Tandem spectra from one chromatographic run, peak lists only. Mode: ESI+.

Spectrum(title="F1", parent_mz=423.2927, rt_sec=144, peaks={184.0705: 11.1, 240.1051: 2.2, 247.2473: 2.2, 273.1550: 7.7, 282.1667: 23.3, 296.0427: 2.4, 314.2876: 7.4, 321.2132: 33.2, 322.2134: 100.0, 323.2279: 11.7, 381.2594: 10.0, 382.2419: 6.3, 388.3109: 20.3, 405.3417: 6.5, 405.3771: 6.5, 423.2954: 28.1})

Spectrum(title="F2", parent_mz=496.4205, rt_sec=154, peaks={57.0723: 3.4, 89.0632: 5.2, 104.1083: 4.7, 124.9983: 2.2, 133.0849: 11.6, 177.1063: 3.2, 184.0747: 34.9, 283.1737: 11.0, 285.2885: 4.3, 313.2789: 2.0, 436.2266: 3.2, 443.3882: 5.4, 455.2974: 1.6, 461.3134: 1.7, 461.3952: 5.8, 478.3246: 20.5, 479.3999: 67.2, 496.4194: 100.0})

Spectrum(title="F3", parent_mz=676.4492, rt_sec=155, peaks={184.0729: 20.8, 616.1749: 8.9, 676.4526: 100.0})

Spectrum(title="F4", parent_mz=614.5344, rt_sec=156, peaks={125.1296: 5.0, 245.2250: 13.4, 263.2260: 5.7, 263.2477: 10.3, 280.2310: 5.4, 281.2483: 55.7, 299.2560: 24.2, 317.2669: 61.4, 407.3869: 10.6, 437.3585: 8.5, 437.3939: 6.1, 561.4844: 41.4, 561.5107: 9.7, 579.5020: 100.0, 596.3591: 5.7, 597.5013: 27.6, 597.5257: 21.2, 614.5273: 29.0})

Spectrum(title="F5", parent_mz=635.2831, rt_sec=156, peaks={184.0703: 73.3, 184.0808: 25.5, 185.0781: 34.9, 337.1934: 18.9, 355.1967: 19.4, 355.2150: 100.0, 573.1614: 16.4, 635.2766: 8.6})

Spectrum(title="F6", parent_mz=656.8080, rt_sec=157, peaks={338.0264: 2.9, 339.0236: 3.0, 393.0774: 2.7, 525.1744: 9.2, 526.1765: 6.4, 527.1901: 5.0, 581.2429: 33.2, 582.2445: 11.0, 583.2480: 33.6, 584.2544: 11.9, 637.3040: 100.0, 638.3011: 6.4, 638.3254: 4.4, 639.3126: 78.5, 640.3116: 38.8, 648.2955: 2.9, 654.3370: 12.6, 656.8125: 22.4})

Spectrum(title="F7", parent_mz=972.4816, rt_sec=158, peaks={581.2403: 16.8, 637.3041: 100.0, 638.3099: 6.6, 654.3306: 23.1, 972.4784: 16.2})

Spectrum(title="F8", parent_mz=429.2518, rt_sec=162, peaks={295.1948: 100.0, 309.2119: 21.3, 313.2042: 2.1, 369.2310: 16.2, 429.2523: 78.4})

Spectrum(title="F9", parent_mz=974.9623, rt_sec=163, peaks={525.1719: 2.8, 581.2068: 3.8, 581.2378: 12.7, 581.2643: 3.8, 582.2703: 3.1, 637.3078: 100.0, 638.3279: 3.1, 638.3588: 4.0, 643.3094: 18.7, 644.3040: 17.9, 654.3302: 13.8, 658.7104: 2.7, 659.2866: 87.3, 660.2925: 3.7, 660.3104: 3.3, 915.4634: 5.5, 966.9387: 3.2, 974.9614: 69.8})

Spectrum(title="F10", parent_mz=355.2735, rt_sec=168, peaks={130.8879: 1.8, 190.9155: 4.9, 199.0726: 3.3, 229.0359: 4.2, 229.0476: 1.8, 232.9475: 4.8, 234.9050: 7.9, 234.9206: 3.5, 255.1433: 1.9, 291.0464: 2.0, 294.9174: 2.0, 294.9547: 4.2, 295.1834: 3.6, 295.2755: 2.0, 299.1582: 8.2, 337.2418: 2.9, 338.2263: 2.5, 355.2709: 100.0})

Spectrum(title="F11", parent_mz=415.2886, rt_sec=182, peaks={86.1002: 3.9, 124.9947: 3.1, 152.0750: 4.6, 184.0716: 47.6, 185.0648: 2.5, 190.1559: 3.9, 200.1448: 5.3, 232.9600: 1.4, 295.1901: 1.6, 298.2169: 4.8, 316.2302: 1.7, 355.2336: 10.6, 390.2558: 6.5, 415.2890: 100.0})

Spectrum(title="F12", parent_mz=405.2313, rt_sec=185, peaks={184.0650: 1.6, 184.0757: 0.7, 197.1176: 1.6, 281.0481: 1.0, 305.1798: 0.5, 322.1350: 1.1, 322.1920: 1.6, 322.2027: 0.5, 323.2317: 11.6, 345.2093: 1.1, 345.2328: 2.2, 363.2585: 1.1, 387.3643: 1.2, 388.2916: 2.3, 405.2297: 100.0})

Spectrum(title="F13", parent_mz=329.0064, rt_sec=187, peaks={80.9752: 5.0, 98.9847: 100.0, 174.9917: 51.4, 176.9874: 23.7, 251.0014: 24.2, 252.9973: 41.2, 311.2464: 5.7, 329.0065: 82.6})

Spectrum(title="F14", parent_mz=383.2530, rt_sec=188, peaks={323.2256: 100.0, 341.2357: 2.5, 383.2550: 28.1})

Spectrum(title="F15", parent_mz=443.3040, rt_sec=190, peaks={309.2111: 36.3, 323.2260: 100.0, 341.2361: 3.7, 383.2479: 15.7, 383.2859: 3.4})

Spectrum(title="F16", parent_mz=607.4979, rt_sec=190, peaks={323.2235: 96.2, 373.1728: 2.3, 391.1718: 2.3, 392.1989: 7.7, 419.2534: 4.8, 434.7560: 6.5, 435.2458: 4.9, 435.2570: 18.4, 435.7618: 9.7, 478.3151: 13.6, 478.3328: 15.3, 479.3461: 4.3, 572.4604: 5.6, 589.4203: 3.8, 589.4769: 5.7, 605.5454: 7.6, 607.4937: 100.0})

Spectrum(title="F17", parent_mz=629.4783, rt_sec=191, peaks={418.2512: 1.1, 558.2363: 5.0, 569.3754: 12.6, 629.4796: 100.0})

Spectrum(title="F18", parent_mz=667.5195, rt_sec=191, peaks={309.2100: 28.5, 323.2271: 12.4, 327.2136: 0.7, 341.2409: 0.9, 353.2339: 1.0, 365.2468: 0.9, 383.2453: 4.4, 607.5007: 8.4, 667.5203: 100.0})

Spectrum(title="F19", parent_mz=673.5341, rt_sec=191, peaks={329.2433: 100.0, 367.2821: 17.3, 389.2588: 2.6, 389.2767: 2.4, 599.4811: 2.4, 613.5039: 15.1, 613.5381: 4.5, 673.5372: 56.1})

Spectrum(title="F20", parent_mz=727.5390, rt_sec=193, peaks={309.2091: 16.7, 323.2287: 4.4, 383.2418: 2.4, 443.2701: 15.5, 607.4995: 2.7, 667.5168: 100.0, 727.5352: 9.2})

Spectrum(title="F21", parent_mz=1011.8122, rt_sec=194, peaks={309.2149: 8.9, 401.2587: 2.0, 635.4971: 5.1, 653.5194: 4.3, 667.5197: 100.0, 667.5641: 7.8, 667.6380: 3.5, 727.5214: 4.2, 727.5504: 10.6, 839.4775: 7.8, 858.5847: 3.0, 935.3644: 2.1, 951.6364: 4.2, 981.9928: 3.2, 993.5729: 2.1, 1011.8137: 86.2})

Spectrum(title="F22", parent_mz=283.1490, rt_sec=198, peaks={69.0696: 4.4, 96.9522: 15.4, 102.9688: 19.1, 114.9601: 100.0, 154.0831: 4.1, 162.9889: 18.2, 163.0259: 16.6, 171.0242: 28.5, 182.1300: 4.7, 219.1812: 3.9, 223.0456: 17.4, 223.0840: 7.0, 224.1406: 7.0, 227.0872: 24.0, 241.1281: 6.2, 241.1570: 7.2, 266.1149: 4.3, 266.1437: 5.4})

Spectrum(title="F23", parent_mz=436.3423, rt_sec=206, peaks={71.0869: 6.9, 88.1184: 5.1, 149.0223: 69.5, 167.0346: 15.3, 184.0641: 2.5, 184.0758: 10.7, 213.9377: 5.3, 261.1458: 4.4, 271.9783: 4.5, 279.1589: 8.9, 316.2219: 3.2, 391.2828: 36.6, 436.3365: 100.0})

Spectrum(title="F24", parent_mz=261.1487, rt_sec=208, peaks={54.9881: 3.1, 98.9748: 100.0, 99.9776: 37.3, 140.0007: 40.2, 140.9608: 26.9, 141.0031: 32.8, 141.0379: 26.0, 158.9969: 23.8, 159.0309: 36.9, 159.9793: 5.4, 160.0002: 9.0, 160.0343: 44.2, 200.9713: 6.0, 201.0263: 10.0, 201.0578: 15.1, 201.0931: 32.1, 219.1191: 3.5, 243.1412: 8.8})

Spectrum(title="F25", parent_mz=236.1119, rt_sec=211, peaks={57.0345: 3.6, 57.0724: 3.2, 87.0465: 2.4, 113.0570: 6.9, 115.0770: 2.3, 134.0348: 3.1, 135.0504: 3.9, 152.0462: 5.2, 159.0646: 100.0, 176.0523: 3.8, 180.1066: 7.8, 194.0826: 4.1, 194.0974: 3.0, 219.0807: 9.8, 219.1213: 7.3, 219.1629: 3.1, 236.1158: 51.1})

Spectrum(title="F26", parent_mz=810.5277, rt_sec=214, peaks={184.0724: 2.3, 627.4608: 13.0, 751.4509: 22.3, 807.9335: 0.6, 810.5275: 100.0})

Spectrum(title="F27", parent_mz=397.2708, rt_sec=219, peaks={155.0290: 1.2, 158.1125: 0.6, 161.1369: 0.6, 173.0425: 3.6, 216.9482: 1.4, 256.9689: 1.6, 276.9269: 1.1, 285.1667: 3.3, 316.2956: 0.7, 316.3069: 1.2, 323.2280: 31.9, 337.2339: 3.3, 337.2672: 0.9, 379.2921: 1.0, 380.1874: 0.7, 380.3484: 1.0, 397.2728: 100.0})

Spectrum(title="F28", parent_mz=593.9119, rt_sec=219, peaks={211.0609: 9.0, 237.0780: 6.4, 251.0927: 3.6, 267.0844: 4.2, 295.2025: 2.5, 331.1618: 4.4, 333.1818: 7.3, 349.1763: 3.5, 351.1842: 38.6, 414.7562: 56.1, 415.2660: 2.1, 419.2539: 3.9, 478.3288: 100.0, 479.3312: 7.6, 480.3385: 3.0, 593.9088: 41.6})

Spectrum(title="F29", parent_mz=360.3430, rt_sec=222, peaks={57.0736: 4.7, 71.0867: 4.5, 81.0710: 2.7, 85.0999: 2.2, 95.0866: 4.1, 109.1015: 2.3, 163.0739: 7.7, 250.2606: 2.2, 267.2645: 3.6, 268.2704: 17.1, 286.2808: 7.5, 342.3081: 100.0, 343.1044: 2.3})

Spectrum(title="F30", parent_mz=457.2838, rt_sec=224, peaks={173.0422: 2.8, 289.0999: 2.6, 322.2056: 2.2, 323.2260: 90.7, 341.2335: 3.7, 345.1618: 3.1, 397.2622: 14.5, 397.2859: 19.0, 401.2238: 2.3, 439.2708: 2.9, 457.2851: 100.0})

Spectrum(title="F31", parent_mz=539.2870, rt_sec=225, peaks={104.1088: 5.6, 184.0735: 6.9, 213.0038: 5.0, 282.0440: 5.0, 283.0418: 2.9, 329.9593: 3.1, 405.2126: 6.0, 405.2365: 13.9, 413.2513: 3.5, 418.0267: 3.0, 419.2438: 8.7, 479.2646: 100.0, 521.2669: 3.9, 521.3056: 4.8, 521.4368: 3.9, 521.4683: 2.9, 522.1503: 4.9, 539.2828: 42.4})

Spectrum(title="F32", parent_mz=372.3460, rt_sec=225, peaks={70.0638: 3.8, 85.1045: 1.4, 88.0772: 12.6, 88.1118: 1.9, 101.0621: 2.0, 106.0834: 5.4, 111.0522: 1.6, 123.1181: 1.7, 129.0545: 3.4, 311.2984: 32.5, 313.1490: 2.7, 355.1013: 5.6, 355.1176: 11.0, 355.1313: 2.8, 355.2024: 3.8, 355.3160: 1.9, 355.3440: 0.9, 372.3479: 100.0})

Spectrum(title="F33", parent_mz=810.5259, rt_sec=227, peaks={184.0715: 1.5, 627.4606: 18.8, 751.4518: 22.4, 810.5253: 100.0})

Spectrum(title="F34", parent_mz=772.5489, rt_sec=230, peaks={184.0719: 22.4, 754.5368: 79.2, 772.5435: 100.0})

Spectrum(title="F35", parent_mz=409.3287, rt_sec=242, peaks={71.0869: 2.4, 113.1335: 1.3, 149.0224: 33.5, 150.0261: 14.7, 151.0848: 1.1, 167.0342: 3.8, 168.0363: 2.4, 262.1599: 1.8, 279.1541: 1.5, 280.1695: 3.4, 308.1643: 1.1, 349.2968: 0.7, 367.2029: 1.0, 373.3887: 1.0, 391.2895: 0.9, 391.3659: 2.6, 392.2876: 24.5, 409.3277: 100.0})

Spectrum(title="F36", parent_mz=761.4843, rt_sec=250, peaks={179.1029: 3.1, 184.0722: 11.5, 184.0978: 1.9, 185.0764: 2.0, 203.1420: 1.6, 219.1736: 49.5, 619.3817: 1.5, 620.4860: 2.8, 657.4106: 3.3, 701.2227: 1.3, 701.3859: 3.4, 701.4150: 5.0, 701.4357: 2.3, 743.5395: 28.2, 743.5841: 4.2, 744.4561: 6.4, 744.4925: 1.4, 761.4900: 100.0})

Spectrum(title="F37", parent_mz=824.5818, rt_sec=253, peaks={184.0721: 12.3, 641.4714: 1.7, 641.5123: 1.7, 765.4806: 3.9, 765.5192: 1.2, 806.5626: 55.9, 824.5699: 100.0})

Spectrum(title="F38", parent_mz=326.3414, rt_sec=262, peaks={59.0549: 4.4, 98.0625: 1.9, 117.0895: 6.3, 171.1133: 3.8, 181.1013: 1.3, 183.0773: 2.6, 284.1920: 6.5, 309.2307: 46.6, 326.3424: 100.0})

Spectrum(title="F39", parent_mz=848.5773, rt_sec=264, peaks={184.0711: 12.8, 478.3361: 2.4, 518.3494: 1.6, 592.2525: 1.3, 664.4880: 1.3, 665.5029: 7.6, 788.5554: 2.0, 789.4701: 4.8, 789.5024: 3.9, 789.5562: 1.3, 794.5525: 1.6, 830.5718: 61.1, 830.6395: 1.4, 832.4417: 1.4, 848.5778: 100.0})

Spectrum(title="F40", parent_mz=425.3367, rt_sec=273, peaks={57.0739: 2.1, 88.0732: 5.0, 88.1127: 20.0, 313.1870: 2.4, 365.3367: 4.0, 369.2481: 4.0, 425.3393: 100.0})

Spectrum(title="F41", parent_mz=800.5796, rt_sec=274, peaks={184.0729: 21.4, 782.5691: 100.0, 800.5776: 74.7})

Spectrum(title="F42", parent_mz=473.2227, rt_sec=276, peaks={147.0189: 10.2, 147.1145: 4.0, 165.0308: 4.2, 210.9917: 3.3, 228.9991: 3.6, 305.0347: 4.1, 361.0980: 10.2, 361.1931: 2.2, 413.2648: 7.2, 417.1596: 100.0, 417.2635: 2.7, 473.2224: 49.2})

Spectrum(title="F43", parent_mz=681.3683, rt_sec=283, peaks={223.0491: 3.6, 271.2049: 3.6, 279.1135: 4.8, 335.1762: 7.4, 453.1230: 7.8, 509.1854: 31.4, 565.2475: 29.1, 621.3101: 100.0, 681.3709: 5.3})

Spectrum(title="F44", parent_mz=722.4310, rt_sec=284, peaks={102.1274: 17.9, 509.1858: 5.8, 565.2432: 4.2, 621.3102: 70.4, 722.4254: 100.0})

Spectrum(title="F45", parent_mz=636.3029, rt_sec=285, peaks={57.0811: 3.7, 495.3924: 33.1, 509.1871: 33.5, 621.2709: 37.1, 636.2983: 100.0})

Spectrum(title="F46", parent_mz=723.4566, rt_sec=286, peaks={102.0958: 2.5, 102.1276: 20.4, 103.1306: 4.8, 336.1756: 2.2, 509.1894: 2.8, 510.1879: 7.1, 565.2565: 2.1, 566.2487: 3.8, 621.3072: 16.6, 622.3134: 100.0})

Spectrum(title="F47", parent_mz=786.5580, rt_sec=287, peaks={184.0719: 94.1, 185.0747: 4.5, 643.2958: 4.0, 644.2900: 6.1, 768.4954: 13.0, 768.5707: 100.0, 784.0519: 6.0})

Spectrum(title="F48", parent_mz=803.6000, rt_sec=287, peaks={184.0724: 13.9, 185.0757: 2.7, 413.2690: 3.2, 785.5852: 100.0})

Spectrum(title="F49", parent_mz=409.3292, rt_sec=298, peaks={57.0730: 2.6, 71.0896: 6.2, 147.0680: 4.0, 149.0213: 39.7, 150.0277: 20.2, 151.0810: 4.9, 165.0854: 6.4, 165.1080: 3.2, 167.0332: 5.9, 168.0341: 3.6, 177.0940: 4.4, 187.1092: 3.3, 261.0516: 2.6, 279.1635: 3.3, 280.1671: 6.4, 293.2128: 3.8, 392.2848: 47.0, 409.3290: 100.0})

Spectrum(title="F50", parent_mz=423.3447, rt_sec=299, peaks={71.0868: 5.9, 149.0904: 4.0, 151.0752: 9.1, 165.0912: 15.6, 177.0937: 9.5, 205.1188: 5.5, 214.9981: 6.2, 215.0144: 4.2, 219.1422: 3.7, 293.1998: 7.1, 307.2317: 5.8, 317.2497: 5.1, 321.2399: 6.4, 335.2621: 5.3, 391.3207: 16.7, 405.3294: 11.1, 405.3501: 9.7, 423.3415: 100.0})

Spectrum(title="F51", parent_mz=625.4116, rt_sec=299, peaks={105.0699: 100.0, 111.0403: 11.2, 119.0637: 15.5, 383.3370: 25.5, 547.2733: 16.6, 565.3763: 33.7})

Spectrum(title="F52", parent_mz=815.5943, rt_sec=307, peaks={184.0720: 41.6, 185.0759: 8.7, 514.4791: 3.3, 639.4682: 3.6, 675.5701: 3.0, 697.5185: 7.6, 755.4773: 5.5, 756.4785: 3.9, 785.5167: 8.6, 785.5394: 6.2, 795.4485: 2.4, 797.5058: 3.0, 797.5400: 9.3, 797.5853: 100.0, 797.6469: 6.6, 805.5114: 4.1, 806.5154: 3.3, 815.6060: 58.9})

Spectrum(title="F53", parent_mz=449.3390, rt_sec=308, peaks={59.0633: 100.0, 59.0760: 12.6, 181.1553: 16.1, 184.0701: 42.5})

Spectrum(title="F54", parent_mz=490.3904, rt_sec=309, peaks={83.0886: 23.9, 100.1128: 66.1, 100.1371: 4.8, 149.0231: 7.8, 473.3766: 17.3, 490.3928: 100.0})

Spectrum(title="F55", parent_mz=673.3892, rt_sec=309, peaks={184.0700: 100.0, 184.0965: 14.3})

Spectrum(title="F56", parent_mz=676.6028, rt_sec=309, peaks={124.9993: 2.8, 184.0725: 100.0, 185.0755: 20.4, 658.5349: 4.1})

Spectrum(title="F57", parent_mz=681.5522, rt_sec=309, peaks={433.1474: 0.7, 468.4909: 2.4, 474.4612: 0.9, 492.4415: 1.0, 492.4854: 1.0, 498.4835: 13.2, 498.5145: 0.8, 621.2947: 0.6, 621.3160: 1.5, 622.4793: 25.9, 639.3210: 1.6, 664.4485: 0.7, 681.5513: 100.0})

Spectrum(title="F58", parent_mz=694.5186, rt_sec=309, peaks={86.1013: 0.5, 184.0721: 0.6, 286.9395: 0.9, 346.0171: 2.6, 357.2400: 0.8, 448.7723: 0.6, 448.7896: 0.6, 474.4651: 5.7, 474.4871: 0.8, 474.5027: 0.9, 492.4572: 0.9, 492.4772: 4.8, 579.5340: 14.8, 654.3961: 0.7, 654.4221: 2.3, 664.9797: 11.1, 692.3234: 1.5, 694.5191: 100.0})

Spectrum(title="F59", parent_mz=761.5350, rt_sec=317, peaks={184.0734: 15.6, 219.1734: 23.8, 444.2192: 6.6, 540.4732: 16.2, 632.3438: 8.4, 664.4626: 12.7, 664.4841: 8.3, 678.5261: 5.6, 688.3945: 6.9, 701.9872: 11.4, 702.4594: 4.9, 703.5730: 12.4, 723.5378: 63.1, 724.5344: 5.4, 731.5234: 33.0, 732.0226: 10.1, 759.1072: 5.9, 761.5382: 100.0})

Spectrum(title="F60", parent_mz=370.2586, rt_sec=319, peaks={86.0982: 7.2, 91.0838: 3.7, 109.0992: 10.1, 118.9175: 23.1, 162.9447: 100.0, 184.0667: 7.8, 222.0164: 31.6, 262.2528: 67.5, 335.2979: 10.6, 353.2123: 10.9, 355.2472: 3.6, 361.2489: 66.2})

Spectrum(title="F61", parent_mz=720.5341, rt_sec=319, peaks={184.0689: 1.4, 262.2501: 1.4, 280.2594: 2.1, 346.0163: 0.7, 461.7903: 1.7, 500.4811: 7.9, 501.4811: 0.6, 518.4904: 10.9, 606.3649: 0.6, 650.4202: 1.3, 654.4457: 0.6, 680.4359: 2.8, 690.9972: 7.8, 691.4973: 1.8, 718.2377: 0.5, 720.5301: 100.0})

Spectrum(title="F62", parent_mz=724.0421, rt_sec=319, peaks={146.9812: 2.9, 501.4935: 2.8, 519.4986: 2.6, 540.4716: 58.2, 541.4754: 66.4, 664.4633: 69.5, 665.4714: 100.0, 722.2321: 2.8, 724.0410: 7.7})

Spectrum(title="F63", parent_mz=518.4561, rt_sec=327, peaks={88.1123: 30.4, 167.0676: 1.9, 367.3248: 1.1, 367.3484: 1.1, 385.3437: 1.8, 431.3561: 12.8, 518.4576: 100.0})

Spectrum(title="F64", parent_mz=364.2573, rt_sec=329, peaks={86.0983: 4.2, 151.1082: 5.6, 162.9449: 22.3, 168.1438: 3.9, 222.0127: 6.8, 222.0215: 2.3, 250.2482: 3.6, 250.2587: 7.2, 263.1360: 14.8, 263.1614: 7.4, 281.2019: 5.1, 302.1925: 10.6, 355.2534: 7.2, 364.2570: 100.0})

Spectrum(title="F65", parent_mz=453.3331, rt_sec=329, peaks={187.0362: 21.4, 435.3800: 1.2, 453.3305: 100.0})

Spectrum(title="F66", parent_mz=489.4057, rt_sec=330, peaks={59.0639: 14.7, 406.2183: 5.7, 429.3556: 2.0, 429.3678: 5.9, 489.4016: 100.0})

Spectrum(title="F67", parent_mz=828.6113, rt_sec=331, peaks={184.0723: 20.5, 810.5986: 100.0, 828.6091: 78.0})

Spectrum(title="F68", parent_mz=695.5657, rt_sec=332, peaks={482.4894: 3.1, 506.4836: 0.9, 506.5008: 0.8, 512.5038: 13.9, 580.5333: 8.9, 636.4926: 33.5, 693.3430: 0.9, 695.5655: 100.0})

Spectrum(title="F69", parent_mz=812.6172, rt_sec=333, peaks={184.0721: 14.2, 185.0731: 1.0, 665.5123: 0.8, 727.4623: 0.7, 741.5631: 0.6, 752.5023: 2.0, 753.4247: 0.9, 753.4520: 0.7, 753.4995: 0.8, 754.5359: 13.9, 776.4831: 0.7, 776.5215: 1.7, 780.5585: 2.6, 794.4922: 0.7, 794.6027: 31.4, 794.6667: 0.8, 798.5434: 0.7, 812.6081: 100.0})

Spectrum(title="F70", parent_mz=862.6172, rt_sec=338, peaks={184.0705: 4.9, 264.2675: 11.1, 502.4920: 5.2, 520.5099: 30.4, 538.5090: 8.9, 679.5281: 2.8, 682.5759: 3.1, 700.5733: 3.2, 777.5359: 3.3, 802.4975: 3.7, 802.5376: 2.0, 803.4628: 1.6, 803.4919: 1.8, 803.5307: 1.5, 804.5381: 3.9, 804.5638: 9.0, 844.6111: 50.2, 862.6215: 100.0})

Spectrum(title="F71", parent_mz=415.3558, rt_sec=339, peaks={55.0658: 3.3, 149.0977: 5.5, 151.0731: 36.4, 153.0181: 5.5, 162.9489: 1.4, 177.0949: 11.9, 191.1023: 18.4, 243.1645: 5.2, 319.1934: 3.9, 320.1927: 6.0, 320.1997: 9.0, 385.2533: 27.4, 415.3574: 100.0})

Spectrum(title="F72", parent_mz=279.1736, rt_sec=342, peaks={57.0781: 2.0, 98.9762: 73.1, 121.0293: 4.9, 128.0609: 2.9, 149.0229: 100.0, 158.9963: 17.9, 159.0331: 49.3, 167.0318: 4.0, 171.0304: 2.5, 201.0474: 43.3, 205.0886: 7.5, 219.0537: 8.3, 219.0918: 13.2, 219.1111: 3.1})

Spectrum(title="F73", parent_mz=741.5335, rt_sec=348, peaks={162.9642: 1.0, 184.0726: 22.3, 184.0927: 1.7, 444.2083: 1.2, 503.2787: 5.2, 543.4855: 0.7, 558.4571: 2.7, 666.4769: 1.9, 667.4866: 1.9, 682.4415: 12.2, 682.4673: 8.6, 703.5738: 5.0, 704.5673: 4.5, 723.0511: 1.0, 725.5417: 0.8, 726.5546: 1.0, 739.6644: 0.5, 741.5311: 100.0})

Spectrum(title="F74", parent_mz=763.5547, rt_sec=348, peaks={184.0712: 18.1, 185.0718: 9.4, 542.4731: 13.4, 577.5175: 19.9, 577.5617: 8.1, 622.4671: 6.6, 622.4960: 33.6, 666.4639: 11.1, 666.5013: 7.4, 704.5812: 14.5, 704.5944: 6.4, 705.5685: 64.7, 705.5962: 38.8, 725.5451: 19.1, 725.5769: 11.5, 733.5460: 15.2, 734.0512: 17.5, 763.5496: 100.0})

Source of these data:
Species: Homo sapiens
Study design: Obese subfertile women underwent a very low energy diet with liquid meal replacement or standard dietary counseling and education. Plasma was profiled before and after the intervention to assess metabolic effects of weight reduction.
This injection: material: plasma
Study: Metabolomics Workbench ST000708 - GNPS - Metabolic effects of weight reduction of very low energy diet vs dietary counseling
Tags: Metabolomics Workbench, ST000708, MS analysis
